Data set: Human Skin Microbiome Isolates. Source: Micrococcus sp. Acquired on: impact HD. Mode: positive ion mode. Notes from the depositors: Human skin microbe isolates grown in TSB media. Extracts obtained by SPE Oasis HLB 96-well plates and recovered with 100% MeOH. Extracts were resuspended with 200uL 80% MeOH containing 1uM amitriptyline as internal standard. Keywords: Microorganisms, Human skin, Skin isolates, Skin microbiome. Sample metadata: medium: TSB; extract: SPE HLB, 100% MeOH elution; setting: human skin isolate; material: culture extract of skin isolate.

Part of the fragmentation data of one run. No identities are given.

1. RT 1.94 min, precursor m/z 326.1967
| mz | Height |
| ----- | ----- |
| 70.0295 | 60 |
| 84.0482 | 5 |
| 86.0274 | 3 |
| 86.0638 | 9 |
| 98.0290 | 13 |
| 98.9445 | 4 |
| 110.0416 | 12 |
| 112.0574 | 3 |
| 115.0584 | 4 |
| 116.0418 | 15 |
| 120.0518 | 6 |
| 121.0547 | 4 |
| 129.0756 | 7 |
| 130.0373 | 4 |
| 130.9745 | 4 |
| 136.0495 | 4 |
| 141.0750 | 4 |
| 148.9885 | 3 |
| 156.0556 | 3 |
| 166.9996 | 4 |
| 167.0956 | 8 |
| 169.1105 | 5 |
| 183.1278 | 61 |
| 184.1316 | 6 |
| 197.1104 | 4 |
| 211.1243 | 7 |
| 229.1372 | 100 |
| 230.1419 | 8 |
| 326.1959 | 9 |

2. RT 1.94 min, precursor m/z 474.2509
| mz | Height |
| ----- | ----- |
| 70.0303 | 27 |
| 72.0461 | 21 |
| 86.0272 | 15 |
| 86.0637 | 19 |
| 102.0248 | 24 |
| 127.0595 | 62 |
| 129.0399 | 15 |
| 129.0748 | 38 |
| 130.0385 | 28 |
| 132.0767 | 15 |
| 141.0781 | 31 |
| 143.0553 | 14 |
| 143.0934 | 12 |
| 155.0574 | 62 |
| 156.0590 | 13 |
| 157.0742 | 12 |
| 166.0635 | 32 |
| 171.0529 | 30 |
| 183.0915 | 18 |
| 187.0867 | 96 |
| 188.0911 | 14 |
| 197.1089 | 29 |
| 200.1198 | 21 |
| 201.1039 | 96 |
| 212.0737 | 57 |
| 226.0643 | 22 |
| 228.1159 | 18 |
| 229.1012 | 100 |
| 229.1365 | 17 |
| 230.1039 | 20 |
| 244.0771 | 14 |
| 244.1126 | 31 |
| 246.1284 | 30 |
| 261.1089 | 21 |
| 294.1307 | 35 |
| 344.1357 | 36 |

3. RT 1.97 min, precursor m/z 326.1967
| mz | Height |
| ----- | ----- |
| 70.0296 | 84 |
| 71.0330 | 4 |
| 84.0128 | 3 |
| 84.0485 | 4 |
| 86.0273 | 8 |
| 86.0634 | 16 |
| 98.0289 | 10 |
| 107.0189 | 4 |
| 110.0416 | 8 |
| 112.0579 | 5 |
| 115.0567 | 4 |
| 116.0422 | 19 |
| 120.0525 | 10 |
| 126.0273 | 4 |
| 129.0743 | 8 |
| 130.0372 | 4 |
| 130.9747 | 5 |
| 132.0558 | 4 |
| 152.0594 | 3 |
| 167.0938 | 3 |
| 169.1111 | 7 |
| 183.1278 | 78 |
| 184.1335 | 4 |
| 195.0939 | 3 |
| 197.1062 | 4 |
| 211.1260 | 15 |
| 229.1377 | 100 |
| 230.1414 | 4 |
| 326.1935 | 7 |

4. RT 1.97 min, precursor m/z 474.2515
| mz | Height |
| ----- | ----- |
| 70.0298 | 31 |
| 72.0453 | 22 |
| 84.0477 | 16 |
| 86.0267 | 18 |
| 86.0634 | 20 |
| 102.0247 | 25 |
| 110.0414 | 13 |
| 115.0573 | 12 |
| 120.0520 | 14 |
| 127.0593 | 54 |
| 129.0759 | 32 |
| 130.0390 | 13 |
| 132.0755 | 21 |
| 141.0770 | 22 |
| 143.0568 | 14 |
| 155.0576 | 66 |
| 166.0638 | 40 |
| 169.0750 | 11 |
| 169.1109 | 14 |
| 171.0553 | 19 |
| 183.0918 | 20 |
| 187.0869 | 88 |
| 188.0887 | 12 |
| 197.1077 | 20 |
| 200.1200 | 25 |
| 201.1039 | 86 |
| 212.0727 | 42 |
| 226.0631 | 14 |
| 226.1047 | 12 |
| 229.1008 | 100 |
| 229.1375 | 17 |
| 230.1018 | 20 |
| 244.1136 | 29 |
| 246.1284 | 32 |
| 294.1328 | 29 |
| 344.1344 | 23 |

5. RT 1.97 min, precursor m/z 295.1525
| mz | Height |
| ----- | ----- |
| 70.0292 | 3 |
| 84.0471 | 3 |
| 86.0634 | 3 |
| 91.0221 | 25 |
| 98.9439 | 4 |
| 107.0189 | 5 |
| 110.0418 | 7 |
| 119.0210 | 24 |
| 120.0530 | 5 |
| 129.0760 | 3 |
| 136.0494 | 100 |
| 137.0541 | 6 |
| 164.0701 | 66 |
| 165.0722 | 5 |
| 231.0971 | 4 |
| 247.0934 | 5 |

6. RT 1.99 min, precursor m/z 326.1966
| mz | Height |
| ----- | ----- |
| 70.0293 | 100 |
| 71.0343 | 8 |
| 84.0469 | 7 |
| 86.0270 | 6 |
| 86.0630 | 16 |
| 98.0282 | 14 |
| 107.0195 | 9 |
| 110.0418 | 12 |
| 112.0572 | 5 |
| 113.0418 | 3 |
| 114.0618 | 4 |
| 115.0574 | 8 |
| 116.0425 | 22 |
| 120.0528 | 13 |
| 126.0291 | 5 |
| 127.0591 | 7 |
| 129.0764 | 7 |
| 130.0389 | 5 |
| 136.0499 | 13 |
| 155.0591 | 3 |
| 156.0516 | 3 |
| 169.0853 | 4 |
| 183.1277 | 88 |
| 184.1301 | 7 |
| 195.0931 | 5 |
| 195.1276 | 5 |
| 211.1258 | 6 |
| 229.1371 | 97 |
| 230.1403 | 6 |
| 326.1978 | 9 |

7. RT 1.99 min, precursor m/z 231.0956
| mz | Height |
| ----- | ----- |
| 70.0286 | 5 |
| 106.9777 | 3 |
| 118.0376 | 6 |
| 125.0440 | 6 |
| 130.0379 | 26 |
| 131.0437 | 4 |
| 143.0477 | 54 |
| 144.0544 | 11 |
| 146.0359 | 13 |
| 154.0416 | 13 |
| 156.0576 | 16 |
| 157.0640 | 13 |
| 158.0726 | 100 |
| 159.0744 | 7 |
| 167.0504 | 7 |
| 168.0574 | 35 |
| 169.0653 | 7 |
| 170.0714 | 3 |
| 172.0524 | 3 |
| 181.0762 | 5 |
| 188.0510 | 4 |

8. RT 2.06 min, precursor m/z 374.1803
| mz | Height |
| ----- | ----- |
| 70.0297 | 29 |
| 84.0474 | 26 |
| 86.0271 | 19 |
| 86.0638 | 15 |
| 101.0399 | 11 |
| 104.0231 | 11 |
| 110.0430 | 15 |
| 110.0666 | 13 |
| 115.0587 | 18 |
| 116.0427 | 100 |
| 120.0527 | 19 |
| 127.0598 | 29 |
| 129.0758 | 68 |
| 130.9751 | 13 |
| 136.0492 | 24 |
| 143.0565 | 45 |
| 143.0921 | 16 |
| 155.0577 | 25 |
| 155.0943 | 14 |
| 158.0697 | 15 |
| 167.0947 | 12 |
| 169.0731 | 15 |
| 171.0548 | 47 |
| 185.1083 | 11 |
| 186.1025 | 13 |
| 195.0939 | 12 |
| 211.1259 | 17 |
| 212.1213 | 22 |
| 215.1034 | 12 |
| 233.1135 | 18 |
| 234.1166 | 13 |
| 260.1445 | 11 |
| 299.1595 | 19 |
| 337.1773 | 12 |
| 338.1757 | 11 |
| 364.1910 | 24 |

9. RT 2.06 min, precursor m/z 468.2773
| mz | Height |
| ----- | ----- |
| 70.0298 | 28 |
| 84.0109 | 8 |
| 84.0479 | 21 |
| 86.0278 | 14 |
| 86.0638 | 24 |
| 101.0403 | 7 |
| 110.0418 | 9 |
| 115.0573 | 14 |
| 127.0598 | 32 |
| 129.0755 | 43 |
| 130.0592 | 33 |
| 130.0785 | 8 |
| 130.9748 | 12 |
| 136.0499 | 15 |
| 141.0404 | 10 |
| 143.0563 | 16 |
| 143.0924 | 10 |
| 147.0877 | 55 |
| 148.9883 | 9 |
| 155.0577 | 35 |
| 159.0542 | 9 |
| 169.1102 | 19 |
| 171.0547 | 30 |
| 181.0761 | 100 |
| 182.0785 | 9 |
| 187.0874 | 26 |
| 197.0828 | 7 |
| 197.1071 | 15 |
| 209.0734 | 64 |
| 217.0993 | 9 |
| 227.1203 | 11 |
| 244.1127 | 13 |
| 260.1819 | 14 |
| 274.1262 | 8 |
| 388.2098 | 7 |
| 468.2763 | 97 |

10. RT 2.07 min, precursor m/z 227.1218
| mz | Height |
| ----- | ----- |
| 68.0136 | 22 |
| 70.0300 | 19 |
| 72.0092 | 9 |
| 80.0158 | 6 |
| 83.9829 | 4 |
| 84.0115 | 7 |
| 86.0275 | 83 |
| 86.0638 | 13 |
| 92.9889 | 9 |
| 94.0331 | 4 |
| 96.0121 | 4 |
| 112.0001 | 5 |
| 114.0263 | 39 |
| 114.0623 | 38 |
| 122.9957 | 4 |
| 124.0848 | 5 |
| 125.0436 | 100 |
| 126.0281 | 5 |
| 128.0799 | 6 |
| 130.9746 | 9 |
| 136.0859 | 44 |
| 143.0561 | 11 |
| 148.9870 | 7 |
| 153.0415 | 6 |
| 153.0786 | 25 |
| 153.1141 | 20 |
| 154.0980 | 9 |
| 169.0382 | 4 |
| 170.0462 | 42 |
| 181.0762 | 47 |
| 181.1117 | 10 |
| 182.0959 | 7 |
| 183.1272 | 4 |
| 199.1245 | 32 |
| 210.0943 | 4 |
| 227.1217 | 99 |

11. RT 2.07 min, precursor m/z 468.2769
| mz | Height |
| ----- | ----- |
| 70.0298 | 29 |
| 84.0480 | 22 |
| 86.0270 | 20 |
| 86.0633 | 23 |
| 102.0244 | 11 |
| 110.0424 | 10 |
| 115.0575 | 12 |
| 127.0596 | 32 |
| 129.0758 | 58 |
| 130.0601 | 28 |
| 130.9743 | 12 |
| 136.0502 | 16 |
| 141.0397 | 9 |
| 143.0562 | 18 |
| 143.0922 | 10 |
| 147.0880 | 50 |
| 155.0573 | 40 |
| 159.0541 | 10 |
| 169.1122 | 22 |
| 171.0539 | 31 |
| 181.0756 | 98 |
| 182.0783 | 15 |
| 187.0510 | 12 |
| 187.0868 | 31 |
| 193.0771 | 11 |
| 197.1092 | 24 |
| 209.0731 | 68 |
| 210.0778 | 9 |
| 217.1006 | 18 |
| 226.1021 | 10 |
| 227.1230 | 20 |
| 244.1118 | 9 |
| 256.1145 | 10 |
| 260.1820 | 13 |
| 274.1254 | 14 |
| 468.2762 | 100 |

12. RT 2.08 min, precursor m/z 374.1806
| mz | Height |
| ----- | ----- |
| 70.0297 | 58 |
| 84.0466 | 31 |
| 86.0277 | 29 |
| 86.0643 | 32 |
| 104.0221 | 21 |
| 110.0422 | 19 |
| 115.0581 | 27 |
| 116.0426 | 100 |
| 120.0520 | 20 |
| 127.0591 | 33 |
| 129.0432 | 12 |
| 129.0755 | 71 |
| 136.0494 | 41 |
| 143.0564 | 41 |
| 143.0916 | 16 |
| 148.9884 | 13 |
| 155.0580 | 37 |
| 155.0936 | 12 |
| 158.0694 | 13 |
| 167.0957 | 25 |
| 168.0924 | 12 |
| 169.0754 | 24 |
| 171.0540 | 60 |
| 175.0950 | 18 |
| 183.1302 | 13 |
| 195.0636 | 14 |
| 195.0924 | 15 |
| 211.1260 | 16 |
| 212.1180 | 48 |
| 227.1203 | 15 |
| 233.1093 | 16 |
| 242.1335 | 13 |
| 244.1494 | 13 |
| 269.1490 | 13 |
| 299.1572 | 14 |
| 338.1699 | 18 |
